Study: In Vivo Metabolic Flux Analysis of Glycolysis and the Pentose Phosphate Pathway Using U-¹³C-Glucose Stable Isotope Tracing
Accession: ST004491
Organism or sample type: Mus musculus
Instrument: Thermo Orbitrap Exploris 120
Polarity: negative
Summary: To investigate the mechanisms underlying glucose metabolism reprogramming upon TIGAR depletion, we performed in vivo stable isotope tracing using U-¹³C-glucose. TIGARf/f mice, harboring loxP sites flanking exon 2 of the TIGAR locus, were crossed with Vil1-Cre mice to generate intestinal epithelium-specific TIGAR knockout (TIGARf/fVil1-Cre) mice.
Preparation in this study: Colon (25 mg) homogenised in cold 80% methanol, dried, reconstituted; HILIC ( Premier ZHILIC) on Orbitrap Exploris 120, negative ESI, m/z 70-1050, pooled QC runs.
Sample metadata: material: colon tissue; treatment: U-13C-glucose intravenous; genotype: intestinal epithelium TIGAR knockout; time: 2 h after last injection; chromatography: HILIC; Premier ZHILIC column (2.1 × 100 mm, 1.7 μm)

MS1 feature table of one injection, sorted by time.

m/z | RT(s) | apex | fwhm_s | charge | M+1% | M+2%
893.427 | 21 | 4.5e5 | 1 | - | - | -
96.168 | 21 | 4.3e5 | 2 | - | - | -
565.229 | 21 | 3.8e5 | 1 | - | - | -
477.195 | 21 | 3.8e5 | 1 | - | - | -
389.291 | 21 | 3.5e5 | 2 | - | - | -
413.197 | 21 | 3.5e5 | 1 | - | - | -
479.211 | 21 | 3.4e5 | 1 | - | - | -
285.222 | 21 | 3.4e5 | 1 | - | - | -
709.482 | 21 | 2.8e5 | 1 | - | - | -
513.322 | 21 | 2.6e5 | 1 | - | - | -
134.047 | 21 | 2.5e5 | 8 | - | - | -
459.230 | 21 | 2.5e5 | 1 | - | - | -
388.156 | 21 | 2.5e5 | 1 | - | - | -
219.175 | 21 | 2.4e5 | 1 | - | - | -
373.045 | 21 | 2.3e5 | 1 | - | - | -
190.986 | 21 | 2.2e5 | 14 | - | - | -
301.166 | 21 | 1.6e6 | 2 | 1 | 18 | -
233.155 | 21 | 1.3e6 | 2 | - | - | -
198.031 | 21 | 8.8e5 | 1 | - | - | -
277.166 | 21 | 8.3e5 | 2 | - | - | -
135.895 | 21 | 4.7e5 | 2 | - | - | -
118.927 | 21 | 4.4e5 | 4 | - | - | -
204.124 | 21 | 3.0e5 | 2 | - | - | -
839.486 | 21 | 2.3e5 | 1 | - | - | -
375.241 | 21 | 2.3e5 | 2 | - | - | -
221.155 | 21 | 2.2e6 | 2 | 1 | 23 | -
136.892 | 21 | 1.6e6 | 2 | - | - | -
250.145 | 21 | 1.4e6 | 2 | - | - | -
680.501 | 21 | 1.0e6 | 2 | - | - | -
361.311 | 21 | 1.0e6 | 2 | - | - | -
365.342 | 21 | 6.1e5 | 1 | - | - | -
479.284 | 21 | 5.4e5 | 1 | - | - | -
335.296 | 22 | 1.8e6 | 2 | 1 | 23 | -
337.311 | 22 | 1.7e6 | 2 | 1 | 26 | -
180.032 | 22 | 1.6e6 | 1 | - | - | -
656.501 | 22 | 9.9e5 | 2 | - | - | -
311.295 | 22 | 9.3e5 | 3 | - | - | -
706.517 | 22 | 7.5e5 | 2 | 1 | 73 | -
239.060 | 22 | 7.5e5 | 4 | - | - | -
822.537 | 22 | 6.7e5 | 1 | - | - | -
114.949 | 22 | 4.8e5 | 4 | - | - | -
413.268 | 22 | 3.4e5 | 1 | - | - | -
293.179 | 22 | 1.6e6 | 3 | - | - | -
769.502 | 22 | 1.4e6 | 2 | 1 | 37 | -
824.581 | 22 | 1.0e6 | 4 | - | - | -
867.595 | 22 | 9.6e5 | 4 | - | - | -
387.252 | 22 | 6.6e5 | 1 | - | - | -
223.134 | 22 | 5.6e5 | 1 | - | - | -
678.485 | 22 | 8.8e5 | 1 | - | - | -
431.190 | 22 | 8.3e5 | 2 | - | - | -
297.280 | 22 | 6.8e5 | 2 | - | - | -
795.518 | 23 | 1.3e6 | 3 | - | - | -
865.579 | 23 | 1.2e6 | 4 | - | - | -
771.518 | 23 | 1.2e6 | 2 | - | - | -
319.264 | 23 | 1.1e6 | 3 | - | - | -
869.610 | 23 | 1.1e6 | 5 | - | - | -
76.312 | 23 | 7.9e5 | 4 | - | - | -
405.174 | 23 | 2.1e6 | 2 | - | - | -
155.027 | 23 | 2.0e6 | 1 | - | - | -
249.150 | 23 | 1.9e6 | 3 | - | - | -
403.158 | 23 | 1.8e6 | 3 | - | - | -
866.591 | 23 | 1.5e6 | 3 | - | - | -
293.249 | 23 | 1.4e6 | 4 | - | - | -
772.527 | 23 | 1.1e6 | 4 | 1 | 71 | -
381.337 | 23 | 1.0e6 | 2 | - | - | -
75.809 | 23 | 8.6e5 | 2 | - | - | -
70.312 | 23 | 7.6e5 | 4 | - | - | -
81.809 | 23 | 5.7e5 | 3 | - | - | -
203.082 | 23 | 2.0e6 | 4 | - | - | -
191.181 | 23 | 1.7e6 | 3 | - | - | -
229.196 | 23 | 1.5e6 | 4 | - | - | -
381.174 | 23 | 1.2e6 | 3 | - | - | -
267.114 | 23 | 1.2e6 | 2 | - | - | -
429.174 | 23 | 9.7e5 | 2 | - | - | -
317.248 | 23 | 7.0e5 | 2 | - | - | -
291.233 | 23 | 1.7e6 | 3 | - | - | -
868.607 | 23 | 1.6e6 | 6 | - | - | -
864.575 | 23 | 1.5e6 | 3 | - | - | -
203.074 | 23 | 1.0e6 | 3 | - | - | -
745.502 | 23 | 9.1e5 | 2 | - | - | -
205.196 | 23 | 8.4e5 | 3 | - | - | -
790.538 | 23 | 6.8e5 | 2 | - | - | -
184.984 | 24 | 2.1e6 | 1 | - | - | -
268.236 | 24 | 1.2e6 | 4 | - | - | -
286.262 | 24 | 9.0e5 | 3 | - | - | -
112.052 | 24 | 8.7e5 | 7 | - | - | -
814.560 | 24 | 1.7e6 | 7 | 1 | 54 | -
239.202 | 24 | 1.2e6 | 2 | - | - | -
766.539 | 24 | 1.1e6 | 2 | - | - | -
838.560 | 24 | 1.0e6 | 5 | - | - | -
260.246 | 24 | 1.0e6 | 3 | - | - | -
434.237 | 24 | 1.0e6 | 3 | - | - | -
606.742 | 24 | 9.2e5 | 2 | - | - | -
559.472 | 24 | 4.3e5 | 3 | - | - | -
347.259 | 24 | 1.1e6 | 3 | - | - | -
762.507 | 24 | 1.0e6 | 3 | - | - | -
299.202 | 24 | 9.9e5 | 2 | - | - | -
738.508 | 24 | 7.7e5 | 4 | - | - | -
75.809 | 24 | 7.0e5 | 2 | - | - | -
433.272 | 24 | 1.9e6 | 2 | - | - | -
764.523 | 24 | 1.2e6 | 3 | - | - | -
519.320 | 24 | 9.2e5 | 3 | - | - | -
328.230 | 24 | 8.2e5 | 2 | - | - | -
491.289 | 24 | 7.7e5 | 2 | - | - | -
275.202 | 24 | 6.5e5 | 2 | - | - | -
325.275 | 24 | 6.5e5 | 2 | - | - | -
385.236 | 24 | 6.3e5 | 2 | - | - | -
390.268 | 25 | 1.9e6 | 3 | - | - | -
451.283 | 25 | 1.6e6 | 2 | 1 | 45 | -
556.268 | 25 | 1.6e6 | 2 | 1 | 28 | -
790.560 | 25 | 1.5e6 | 7 | 1 | 52 | -
312.172 | 25 | 1.2e6 | 4 | - | - | -
363.252 | 25 | 1.1e6 | 5 | - | - | -
345.243 | 25 | 1.0e6 | 2 | - | - | -
387.252 | 25 | 7.5e5 | 2 | - | - | -
323.259 | 25 | 6.7e5 | 3 | - | - | -
789.548 | 25 | 5.2e5 | 2 | - | - | -
379.158 | 25 | 4.4e5 | 2 | - | - | -
423.252 | 25 | 1.5e6 | 4 | - | - | -
208.026 | 25 | 1.3e6 | 1 | - | - | -
449.267 | 25 | 1.1e6 | 1 | - | - | -
265.217 | 25 | 9.0e5 | 2 | - | - | -
168.989 | 25 | 1.9e6 | 6 | - | - | -
112.052 | 25 | 1.1e6 | 1 | - | - | -
144.045 | 25 | 1.1e6 | 1 | - | - | -
343.228 | 25 | 1.1e6 | 3 | - | - | -
386.237 | 25 | 9.7e5 | 3 | - | - | -
812.545 | 25 | 7.0e5 | 8 | - | - | -
213.186 | 26 | 1.2e6 | 2 | - | - | -
239.129 | 26 | 5.2e5 | 2 | - | - | -
341.270 | 26 | 4.9e5 | 1 | - | - | -
207.139 | 26 | 4.9e5 | 1 | - | - | -
168.989 | 26 | 2.2e6 | 1 | - | - | -
195.139 | 26 | 5.8e5 | 2 | - | - | -
632.357 | 26 | 4.2e5 | 3 | - | - | -
490.294 | 26 | 4.1e5 | 2 | - | - | -
311.295 | 26 | 2.8e5 | 2 | - | - | -
121.030 | 27 | 1.6e6 | 1 | - | - | -
508.305 | 27 | 7.3e5 | 5 | - | - | -
819.595 | 27 | 5.9e5 | 3 | - | - | -
255.226 | 27 | 4.3e5 | 2 | - | - | -
457.210 | 27 | 4.2e5 | 3 | - | - | -
480.193 | 27 | 2.7e5 | 2 | - | - | -
765.526 | 27 | 2.5e5 | 2 | - | - | -
334.206 | 27 | 2.5e5 | 3 | - | - | -
845.609 | 27 | 2.2e5 | 3 | - | - | -
269.212 | 27 | 2.1e6 | 4 | 1 | 23 | -
269.131 | 27 | 1.6e6 | 2 | 1 | 22 | -
138.020 | 27 | 1.2e6 | 2 | - | - | -
293.212 | 27 | 9.8e5 | 3 | 1 | 31 | -
211.170 | 27 | 5.0e5 | 1 | - | - | -
200.174 | 27 | 4.9e5 | 2 | - | - | -
277.181 | 27 | 4.9e5 | 2 | - | - | -
839.564 | 27 | 4.2e5 | 5 | - | - | -
235.170 | 27 | 4.0e5 | 2 | - | - | -
608.357 | 27 | 4.0e5 | 4 | - | - | -
307.228 | 27 | 3.9e5 | 2 | - | - | -
421.236 | 27 | 2.7e5 | 2 | - | - | -
763.511 | 27 | 2.7e5 | 2 | - | - | -
481.211 | 27 | 2.6e5 | 3 | - | - | -
249.153 | 27 | 1.5e6 | 2 | - | - | -
630.341 | 27 | 1.3e6 | 4 | 1 | 34 | -
197.155 | 27 | 8.3e5 | 2 | - | - | -
464.278 | 27 | 7.0e5 | 3 | - | - | -
337.311 | 27 | 4.5e5 | 7 | - | - | -
331.254 | 27 | 4.4e5 | 2 | - | - | -
761.581 | 27 | 1.2e6 | 4 | - | - | -
255.197 | 27 | 5.2e5 | 2 | - | - | -
118.927 | 27 | 4.2e5 | 4 | - | - | -
277.144 | 27 | 4.2e5 | 2 | - | - | -
509.198 | 28 | 4.8e5 | 5 | - | - | -
84.991 | 28 | 2.5e5 | 2 | - | - | -
759.566 | 28 | 2.4e5 | 4 | - | - | -
556.305 | 28 | 8.2e5 | 6 | - | - | -
185.155 | 28 | 7.5e5 | 2 | - | - | -
281.212 | 28 | 7.4e5 | 4 | - | - | -
229.181 | 28 | 2.2e5 | 2 | - | - | -
187.088 | 28 | 1.1e6 | 2 | - | - | -
214.099 | 28 | 9.8e5 | 2 | - | - | -
183.005 | 28 | 5.2e5 | 1 | - | - | -
375.290 | 28 | 4.6e5 | 4 | - | - | -
762.585 | 28 | 4.2e5 | 5 | - | - | -
275.144 | 28 | 3.9e5 | 2 | - | - | -
87.003 | 28 | 3.7e5 | 1 | - | - | -
261.186 | 28 | 2.3e5 | 1 | - | - | -
248.133 | 28 | 1.3e6 | 2 | 1 | 13 | -
267.197 | 28 | 6.2e5 | 4 | - | - | -
160.935 | 28 | 3.5e5 | 7 | - | - | -
826.596 | 28 | 2.3e5 | 4 | - | - | -
171.139 | 29 | 1.5e6 | 1 | - | - | -
455.317 | 29 | 1.1e6 | 4 | 1 | 34 | -
554.289 | 29 | 4.8e5 | 5 | - | - | -
119.996 | 29 | 3.7e5 | 1 | - | - | -
199.007 | 29 | 2.3e5 | 1 | - | - | -
93.009 | 29 | 7.8e5 | 1 | - | - | -
305.240 | 29 | 4.9e5 | 2 | - | - | -
243.197 | 29 | 6.7e5 | 5 | 1 | 20 | -
135.045 | 29 | 6.1e5 | 2 | - | - | -
230.997 | 29 | 5.5e5 | 1 | - | - | -
235.137 | 29 | 4.6e5 | 2 | - | - | -
